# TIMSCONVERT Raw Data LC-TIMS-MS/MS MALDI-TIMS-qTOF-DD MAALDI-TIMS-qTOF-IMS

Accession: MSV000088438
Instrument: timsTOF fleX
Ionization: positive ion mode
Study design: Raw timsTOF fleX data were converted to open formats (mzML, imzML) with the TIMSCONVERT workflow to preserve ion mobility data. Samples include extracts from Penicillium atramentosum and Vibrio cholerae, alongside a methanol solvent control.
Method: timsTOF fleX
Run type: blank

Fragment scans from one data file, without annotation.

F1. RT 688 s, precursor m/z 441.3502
113.1356 2
159.1568 4
267.2697 1
299.3042 3
309.2828 1
337.1437 1
358.1463 3
389.3435 3
399.1960 2
399.2686 5
400.1975 3
422.4018 2
425.1800 3
441.3495 23
441.3561 100

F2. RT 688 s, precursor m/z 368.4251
215.2134 5
261.2612 1
310.3147 5
331.3396 4
368.4229 33
368.4259 75
368.4290 100

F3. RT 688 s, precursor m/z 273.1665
107.0509 70
160.0852 100

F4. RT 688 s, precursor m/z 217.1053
128.9862 18
135.9259 22
217.1046 46
217.1069 100

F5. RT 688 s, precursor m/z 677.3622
117.0945 28
182.1234 41
364.2278 55
426.9283 52
609.3463 20
620.0068 6
636.1608 29
641.0488 12
675.4348 35
677.3541 27
677.3582 68
677.3665 100
677.3705 26

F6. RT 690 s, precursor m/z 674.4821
111.0826 77
117.0688 26
125.0962 24
143.0851 23
157.0882 62
171.1034 22
213.1136 84
227.1299 28
383.2065 100
383.2096 69
383.2158 39
384.2156 67
384.2249 25
385.1857 25
401.2161 73
401.2192 25
401.2287 49
469.3548 42
483.3713 36
639.4413 82
639.4454 57
639.4493 56
639.4534 57
639.4573 29
640.4528 30
674.4823 35
674.4865 36
674.4905 24

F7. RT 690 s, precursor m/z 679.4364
97.1022 8
139.0760 9
211.0929 4
229.1109 7
384.2125 6
642.4619 2
677.4363 3
679.4368 34
679.4409 100
679.4450 88

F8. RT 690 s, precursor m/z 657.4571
97.1022 16
107.0885 19
109.1028 18
111.0843 19
125.0962 28
135.0815 13
153.0913 14
157.0882 16
157.1020 12
171.1034 18
189.1160 17
213.1159 43
227.1299 44
383.2065 60
383.2127 96
384.2156 26
401.2192 100
402.2233 37
469.3617 22
483.3643 31
484.3759 26
639.4413 37
639.4493 60
640.4487 18
640.4608 16

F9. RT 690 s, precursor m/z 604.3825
121.0658 23
122.0676 8
163.0782 24
177.1294 100
178.1298 9
189.1203 10
207.1032 24
219.1398 16
220.1421 4
263.1676 58
264.1657 14
265.1735 9
329.2115 11
397.2314 8
475.2411 8
476.2407 3
477.2448 4
527.2456 9
531.2919 14
532.2941 10
585.3245 15
588.3602 8
602.3605 4
604.3829 40
604.3907 57

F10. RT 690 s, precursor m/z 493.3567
121.0658 23
148.9800 17
162.9127 18
166.9901 20
167.0187 27
221.9041 15
239.1498 19
257.2486 15
303.1742 10
339.3117 18
378.1992 13
411.3064 13
413.3215 15
413.3247 24
413.3279 100
413.3729 13
414.3277 15
414.3309 20
416.8147 9
448.1379 8
451.3115 21
453.2035 7
455.1028 7
460.3025 16
491.3321 13
491.3882 13
493.3588 59
493.3623 35

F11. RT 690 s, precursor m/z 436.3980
98.9861 15
127.0729 22
141.9608 13
149.0282 15
177.1147 20
195.1306 17
313.3172 37
352.1782 5
354.1947 14
355.1977 8
355.2036 23
372.2211 13
419.3705 17
419.3738 100
419.3770 47
419.3802 20
420.3743 7
420.3776 7
420.3808 8

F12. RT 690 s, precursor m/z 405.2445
103.0536 4
108.0802 5
119.0865 20
168.0967 4
194.1010 1
196.1119 7
196.1163 8
208.1734 3
248.1454 3
349.2928 1
390.2264 55
390.3357 1
391.2229 8
391.2291 17
392.2300 2
405.2461 100

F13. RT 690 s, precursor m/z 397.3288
100.9707 7
101.9752 6
128.9628 8
135.1182 7
138.9716 2
140.1178 5
142.0869 10
151.1500 10
156.0106 5
156.9852 6
157.9867 3
179.0400 7
193.1292 8
314.1737 6
314.1765 5
333.1745 3
335.1735 6
345.3141 7
353.3625 2
358.1493 2
358.2091 6
361.3504 8
370.3332 7
381.3403 4
381.3619 5
392.2144 4
397.3290 50
397.3322 100

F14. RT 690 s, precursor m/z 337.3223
95.0868 22
102.1301 35
200.2407 100
224.2360 32
294.3139 20
296.3208 22
318.2201 11
321.3200 25
337.3207 50
337.3236 29
337.3265 46

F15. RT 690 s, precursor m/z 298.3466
95.0853 5
123.1210 8
186.2238 3
186.2259 7
239.2378 6
240.2190 8
253.2521 4
256.2611 3
256.2662 2
256.2737 6
257.2715 6
265.2481 9
279.2329 3
280.2690 5
281.2700 4
298.3454 19
298.3481 37
298.3509 100

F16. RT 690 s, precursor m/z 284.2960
95.0868 2
100.0756 7
116.1099 3
240.2361 5
284.2940 22
284.2967 100
284.2994 60

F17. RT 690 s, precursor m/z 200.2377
116.1439 4
116.1456 10
117.1458 1
200.2385 100
200.2407 73

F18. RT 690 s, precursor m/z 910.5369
105.0703 89
105.0719 100
105.0752 21
133.0906 69
146.1065 26
200.1356 33
405.2429 28
411.2199 19
908.5388 23
908.5627 5
908.5722 31
908.6722 18

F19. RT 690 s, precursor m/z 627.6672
626.6547 64
626.6626 100
627.6599 25
627.6678 87

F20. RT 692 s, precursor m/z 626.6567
626.6586 100
626.6666 86

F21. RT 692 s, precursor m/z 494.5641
483.4755 3
494.5600 15
494.5635 27
494.5670 79
494.5705 100

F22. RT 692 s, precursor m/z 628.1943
147.0670 3
149.0475 3
167.0575 3
223.0638 7
223.0662 10
223.0685 13
224.0680 6
282.0576 2
297.0829 4
297.0857 4
297.0911 4
355.0696 6
355.0726 8
355.0756 7
355.0786 3
371.1030 100
371.1060 17
372.1022 13
372.1052 8
372.1083 11
372.1205 4
373.0996 7
373.1027 11
445.1222 31
446.1230 7
446.1263 3
447.1215 6
447.1248 3

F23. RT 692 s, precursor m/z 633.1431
233.0722 34
536.3450 33
551.2953 25
614.9648 26
620.3452 37
623.3007 25
625.3223 28
625.3302 14
625.3460 31
633.1432 29
633.1472 100
633.1512 65

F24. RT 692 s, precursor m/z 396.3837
158.1516 15
158.1575 9
285.0086 15
378.3405 6
396.3878 100

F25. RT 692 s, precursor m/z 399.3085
117.0227 5
217.1628 29
231.1798 30
239.1694 13
271.1564 26
278.2568 23
399.3065 24
399.3096 100
399.3128 64

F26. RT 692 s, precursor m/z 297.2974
112.1243 56
131.1633 50
186.2259 100
256.2636 87
256.2662 54
257.2715 53
297.2954 59

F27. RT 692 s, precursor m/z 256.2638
97.1022 15
256.2636 100
256.2662 43

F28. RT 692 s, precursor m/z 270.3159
186.2238 2
187.2279 1
270.3165 27
270.3191 100

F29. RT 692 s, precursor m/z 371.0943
149.0648 34
254.8010 18
266.9960 25
266.9985 5
290.7732 48
354.8553 20
355.0696 39
355.0726 100
355.0756 35
355.0786 27
356.0709 21
356.0768 13
356.0798 11

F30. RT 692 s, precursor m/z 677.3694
123.0316 42
155.0685 67
177.1126 48
383.1879 45
387.2323 48
489.0685 11
514.3497 19
624.0071 26
641.2969 28
677.3624 100
677.3705 90
677.3747 17
677.3788 22

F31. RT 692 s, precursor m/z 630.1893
149.0475 12
223.0662 17
223.0685 10
297.0829 8
297.0857 15
297.0884 12
299.0855 7
355.0726 10
355.0756 13
357.0735 6
358.0715 7
371.1030 100
371.1060 52
372.1022 31
372.1052 37
372.1083 34
373.0996 27
373.1027 21
373.1057 13
374.1076 17
445.1222 7
445.1255 7
446.1196 15
446.1230 17
446.1330 10
447.1215 14
447.1248 11
520.1396 6

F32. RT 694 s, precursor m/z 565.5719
281.2964 40
282.2992 29
310.3091 25
563.1238 4
565.5714 100
565.5752 27

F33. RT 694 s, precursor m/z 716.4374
105.0703 100
105.0719 92
117.0945 19
121.0640 13
121.0658 13
121.0693 12
131.0892 13
132.0880 13
133.0851 9
133.0870 24
134.0934 15
237.1331 12
369.8863 19
473.0802 11
487.0785 9
559.0587 9
625.1010 12
657.9552 9
679.3091 9
679.9559 9
680.3804 13
699.4150 8
700.4184 23
716.4306 18
716.4348 45
716.4391 45
716.4433 41
716.4475 30

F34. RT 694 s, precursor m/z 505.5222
200.2407 13
201.2438 18
270.1944 2
270.3165 73
270.3217 100
271.3229 22

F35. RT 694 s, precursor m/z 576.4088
147.0823 17
175.0973 33
209.1184 17
264.8983 22
371.1670 25
411.2263 24
413.2958 13
480.4572 16
496.4278 41
498.3557 14
559.3651 13
559.3763 20
559.3987 10
561.3889 9
576.4087 14
576.4125 47
576.4163 100

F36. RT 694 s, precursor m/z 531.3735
119.0503 48
121.0675 82
121.0693 51
125.0962 48
133.0888 79
147.0804 69
159.1209 40
179.9525 52
221.1186 50
344.2167 41
345.2113 58
359.2087 55
372.1662 42
384.3674 47
385.1826 45
447.1248 52
453.4054 54
455.1973 55
459.2792 45
490.1839 43
498.0594 70
515.3573 53
515.3609 100
516.3407 44
529.3705 44
529.3741 67
531.3684 47
531.3793 59

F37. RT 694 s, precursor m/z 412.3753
96.0802 27
97.1006 32
111.1209 20
128.1458 26
156.1389 79
156.1409 100
156.1429 32
156.1448 32
209.2167 25
240.2361 41
256.2636 43
281.2116 35
366.3693 50
366.3723 19
366.3813 11
367.3772 21
367.3832 27
371.1609 61
371.1639 28
371.1670 71
372.1601 32
372.1662 25
377.3699 26
394.3673 55
394.3767 46
394.3799 26
395.3722 49
395.3784 17

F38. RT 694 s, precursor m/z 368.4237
367.1833 4
368.4199 13
368.4229 36
368.4259 75
368.4290 100
368.4320 54
368.4380 18

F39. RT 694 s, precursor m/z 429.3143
98.0685 18
115.0769 15
131.0910 5
169.0918 8
175.1119 11
179.1098 14
245.0336 22
271.1616 12
309.2744 12
309.2772 43
309.2800 45
309.2828 44
367.1501 9
369.1937 12
371.0817 9
371.1670 10
371.1730 12
384.2404 12
387.1390 13
391.0760 8
395.8059 2
427.1928 15
429.3185 100

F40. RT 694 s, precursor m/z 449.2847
97.1115 10
105.0347 9
157.0802 11
165.0781 2
168.0004 15
168.0025 13
384.2559 11
405.1729 2
411.2103 16
411.2231 7
411.2327 5
436.3705 3
449.2794 15
449.2827 17
449.2860 13
449.2894 100

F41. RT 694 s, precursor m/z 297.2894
102.1301 100
107.0869 9
186.2281 50
254.2867 26
256.2712 18

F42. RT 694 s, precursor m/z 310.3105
129.0993 6
134.0988 42
142.1246 44
161.1326 41
169.1802 35
196.2093 30
213.2013 41
233.2290 43
240.2827 5
266.2863 73
268.2653 12
270.2827 63
310.3091 72
310.3119 100
310.3147 85

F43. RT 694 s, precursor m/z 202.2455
115.1311 23
116.1456 65
117.1458 26
117.1509 33
175.1537 17
202.2471 100

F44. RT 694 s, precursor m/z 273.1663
96.9232 30
99.0459 100
147.1206 82
174.8569 57

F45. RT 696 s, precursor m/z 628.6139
98.0842 7
308.2970 4
322.3321 4
355.2841 6
477.4726 6
628.6183 100

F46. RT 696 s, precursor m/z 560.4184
95.0884 26
97.1022 19
101.0597 25
107.0902 19
125.0980 51
143.1078 28
227.1299 100
227.1322 44
227.1346 18
228.1336 20
229.1850 18
315.1829 65
355.2841 25
355.2900 41
455.3321 48
455.3355 32
455.3389 54
455.3422 71
455.3456 21
455.3658 18
456.3376 31
456.3443 26
525.3749 21
525.3785 53
525.3822 31
525.3858 24
525.3895 29
558.5394 19

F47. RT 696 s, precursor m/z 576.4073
102.0949 55
118.0764 41
121.0658 47
121.0693 60
131.0711 43
132.0971 47
135.0852 43
147.0804 62
149.1054 41
177.1189 33
201.2460 36
233.1928 35
247.1730 40
291.2369 40
309.1911 47
321.2435 68
397.2944 29
401.1527 46
413.2926 32
427.3104 27
497.4142 51
559.3800 92
559.3875 100
559.3987 34
560.3896 68
560.3934 47
576.4087 81
576.4125 32

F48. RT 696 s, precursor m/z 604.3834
111.0826 11
121.0658 40
122.0711 12
147.0823 11
163.0741 10
163.0761 13
163.0802 11
163.0862 12
177.1294 52
177.1315 50
178.1319 35
178.1340 19
207.1077 17
208.1096 12
263.1676 46
263.1701 26
263.1983 11
475.2343 13
476.2338 14
531.2992 20
531.3029 10
545.0500 15
586.3535 10
587.3602 11
604.3790 32
604.3829 100
604.3868 15
604.3907 34

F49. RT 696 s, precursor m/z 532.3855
118.0798 22
118.0815 26
121.0675 34
121.0693 22
122.0711 22
133.0870 22
133.1034 27
147.0804 28
165.0882 39
177.1168 26
214.0859 26
239.1010 27
304.3282 38
359.2057 23
403.2381 26
435.3808 22
440.2015 35
452.4032 25
453.3919 36
477.1792 22
478.1773 45
497.3155 32
515.3573 60
515.3609 25
516.3587 39
532.3853 29
532.3889 100
532.3925 29

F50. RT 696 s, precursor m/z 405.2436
101.0803 3
103.0552 3
103.0568 6
104.0603 5
119.0848 4
119.0865 10
119.0882 3
119.0900 6
180.0988 3
196.1097 6
196.1119 4
196.1141 19
196.1163 3
211.1297 2
328.2116 2
329.2087 2
330.2187 2
337.3207 3
390.2202 7
390.2233 33
390.2264 22
391.2260 5
391.2291 3
391.2323 3
391.2354 3
391.3135 2
405.2461 100
405.2492 18

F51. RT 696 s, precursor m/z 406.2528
119.0882 34
119.0900 18
140.1066 14
143.1078 12
165.0760 9
194.0966 10
195.1261 10
196.1141 9
196.1163 9
210.1297 12
367.1894 16
367.1924 18
371.2613 10
387.3318 12
387.3598 9
390.2202 42
390.2233 19
390.2264 22
390.2296 34
390.2327 26
391.2229 18
391.2260 27
391.2291 41
391.2354 11
406.2487 47
406.2520 100
406.2551 84
406.2583 41
